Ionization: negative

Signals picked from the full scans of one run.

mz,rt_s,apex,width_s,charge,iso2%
135.030,5,5.9e5,6,-,-
128.036,5,1.7e5,5,-,-
194.906,10,5.5e5,23,-,-
195.906,11,8.3e4,22,1,-
116.929,13,4.1e5,22,-,-
272.884,14,1.9e5,19,-,-
128.036,14,1.6e5,47,1,-
273.884,14,5.2e4,16,-,-
117.020,27,4.1e5,19,-,-
135.030,35,4.8e5,22,-,-
166.055,35,4.6e5,8,-,-
117.020,45,4.1e5,11,-,-
117.020,53,3.6e5,6,-,-
135.030,56,4.4e5,8,-,-
121.030,58,1.4e5,25,-,-
166.055,61,4.9e5,33,-,-
76.970,61,1.4e5,28,-,-
143.108,72,1.0e5,14,-,-
117.020,78,3.8e5,8,-,-
166.055,80,4.8e5,270,-,-
841.512,84,7.6e4,9,1,-
907.539,84,6.6e4,8,-,-
821.539,84,5.7e4,8,1,-
883.542,86,5.6e5,11,1,-
747.523,86,3.1e5,9,-,-
810.536,86,3.0e5,11,1,-
786.537,86,2.7e5,14,1,-
836.553,86,2.4e5,11,1,-
834.535,86,2.2e5,9,1,-
838.569,86,2.0e5,11,1,24
865.512,86,1.4e5,9,1,-
812.551,86,1.3e5,17,1,-
98.398,86,1.2e5,11,-,-
819.525,86,1.2e5,9,1,-
861.559,86,1.1e5,12,1,-
867.525,86,1.0e5,9,1,-
775.558,86,9.9e4,11,-,-
774.547,86,8.2e4,17,-,-
773.542,86,7.3e4,11,-,-
843.526,86,6.9e4,6,1,-
98.510,86,6.6e4,9,-,-
745.508,86,6.5e4,12,-,-
769.511,86,4.9e4,11,-,-
797.540,86,4.8e4,8,1,-
87.620,86,4.5e4,11,-,-
911.572,86,4.4e4,12,-,-
719.493,86,4.3e4,8,-,-
795.524,86,4.3e4,9,1,-
913.587,86,4.3e4,9,-,-
808.519,86,4.3e4,9,-,-
871.547,86,4.1e4,8,-,-
465.306,87,4.7e4,9,1,-
764.531,87,6.0e5,33,1,-
484.307,87,3.7e5,13,1,5
760.521,87,2.3e5,14,1,-
534.303,87,1.4e5,11,1,-
857.527,87,1.3e5,12,1,-
776.566,87,9.9e4,36,-,-
945.365,87,9.4e4,14,1,-
393.770,87,8.7e4,6,2,-
473.284,87,7.1e4,11,1,-
863.574,87,6.5e4,18,1,-
720.502,87,4.9e4,29,-,-
91.177,87,4.5e4,35,-,-
626.275,88,2.4e5,12,1,5
456.275,88,7.4e4,9,1,-
668.285,88,4.9e4,9,1,-
750.552,89,5.3e5,56,1,16
748.536,89,4.2e5,35,1,-
742.544,89,3.3e5,54,1,-
312.292,89,2.4e5,12,1,-
738.514,89,1.5e5,33,1,-
434.310,89,1.3e5,12,1,-
284.260,89,1.0e5,11,-,-
282.281,89,8.2e4,15,1,-
697.297,89,7.9e4,12,1,11
328.287,89,7.1e4,12,1,-
736.498,89,4.6e4,21,-,-
853.587,89,4.2e4,35,-,-
162.983,89,4.1e4,15,-,-
339.201,90,1.7e5,15,-,-
716.529,90,1.3e5,57,1,-
746.517,90,1.0e5,27,-,-
714.514,90,8.5e4,44,-,-
740.529,90,6.7e4,44,-,-
914.560,90,5.9e4,26,-,-
736.535,90,5.8e4,45,1,-
85.174,90,4.6e4,35,-,-
917.582,90,4.3e4,18,-,-
325.185,91,3.7e5,14,1,-
844.578,92,3.5e5,35,1,-
311.170,92,3.1e5,12,1,6
828.582,92,2.5e5,35,1,22
854.601,92,2.0e5,36,1,-
794.557,92,2.0e5,47,-,-
849.615,92,1.8e5,56,-,-
806.562,92,1.7e5,33,-,-
866.564,92,1.7e5,32,1,-
892.578,92,1.6e5,30,1,-
894.594,92,1.5e5,33,1,-
896.609,92,1.4e5,35,1,-
790.532,92,1.4e5,30,1,-
856.615,92,1.2e5,38,1,-
298.944,92,1.1e5,6,-,-
852.585,92,8.0e4,33,-,-
91.178,92,8.0e4,44,-,-
918.593,92,7.7e4,24,1,-
536.505,92,6.8e4,13,1,-
762.517,92,6.8e4,29,-,-
294.983,92,6.4e4,31,-,-
817.549,92,5.5e4,30,-,-
891.566,92,5.5e4,21,-,-
823.590,92,5.5e4,53,-,-
94.069,92,5.2e4,6,-,-
281.249,93,4.4e5,23,1,7
265.148,93,1.6e5,12,1,-
297.154,93,9.9e4,12,1,-
253.218,93,3.5e5,20,-,-
447.136,93,2.2e5,23,1,-
369.981,93,2.1e5,10,1,-
826.566,93,1.5e5,36,1,-
840.549,93,1.4e5,32,1,-
778.571,93,1.1e5,42,1,-
269.249,93,9.9e4,19,1,-
832.577,93,9.6e4,35,-,-
279.234,93,8.7e4,17,-,-
303.234,93,5.2e4,13,-,-
313.079,93,4.9e4,15,1,-
700.505,93,4.3e4,38,-,-
671.469,94,6.4e4,20,-,-
806.598,95,1.1e5,53,1,-
890.562,95,9.0e4,24,-,-
804.583,95,7.9e4,38,1,-
834.592,95,7.1e4,53,-,-
916.577,95,6.9e4,24,-,-
814.530,95,4.6e4,32,1,-
388.157,96,1.2e5,19,1,-
699.502,96,7.6e4,36,-,-
673.487,96,6.0e4,40,-,-
698.564,96,5.7e4,27,1,-
254.221,96,5.7e4,14,-,-
847.599,96,5.7e5,47,1,-
763.568,96,5.4e5,45,-,-
822.584,96,2.9e5,41,-,-
227.202,96,2.3e5,29,1,-
241.218,96,1.7e5,15,-,-
816.546,96,1.1e5,24,-,-
528.274,96,8.4e4,27,-,-
795.564,96,7.2e4,42,-,-
267.233,96,6.4e4,20,1,-
807.566,96,6.3e4,35,-,-
833.581,96,5.5e4,36,-,-
804.546,96,4.4e4,29,-,-
239.060,97,9.7e4,25,-,-
223.029,98,5.3e4,26,-,-
269.140,99,2.4e5,15,1,-
193.091,99,7.7e4,15,-,-
761.554,99,7.0e4,35,1,-
860.619,101,1.1e5,51,1,24
764.571,102,2.4e5,44,1,-
616.475,102,6.2e4,35,-,-
850.617,102,5.3e4,61,-,-
585.363,104,4.5e4,30,-,-
165.041,107,2.0e5,41,-,-
744.559,108,2.0e5,79,-,-
582.343,108,4.9e4,27,-,-
584.359,109,1.3e5,29,-,-
556.328,109,7.1e4,33,1,-
248.081,110,6.8e4,20,-,-
790.557,110,5.3e4,39,-,-
769.564,110,4.9e4,47,-,-
482.255,114,6.1e4,33,1,-
700.534,114,5.1e4,62,1,-
205.160,116,1.6e5,53,-,-
185.155,117,7.5e4,44,-,-
498.290,119,6.9e4,31,1,-
745.563,119,8.9e4,112,1,-
171.140,120,4.5e5,36,1,-
289.102,123,3.1e5,30,1,5
433.081,123,6.9e4,18,1,-
226.182,125,4.4e4,38,-,-
448.308,128,5.3e4,14,-,-
144.111,128,5.7e4,35,-,-
341.282,128,4.3e4,14,-,-
465.107,130,2.2e5,20,1,-
135.945,130,1.7e5,261,-,-
464.111,130,5.2e4,14,-,-
481.102,131,5.0e5,20,1,-
480.105,131,1.3e5,16,-,-
81.046,131,1.7e5,305,-,-
437.112,131,4.4e4,10,1,-
228.161,133,8.3e4,12,1,-
453.108,134,1.2e5,26,-,-
420.084,137,4.1e5,15,-,-
404.089,137,3.3e5,13,-,-
163.077,137,5.1e4,18,-,-
849.164,139,7.9e4,9,1,-
276.012,139,6.9e4,12,2,-
833.165,139,5.3e4,9,-,-
183.030,139,4.5e4,15,-,-
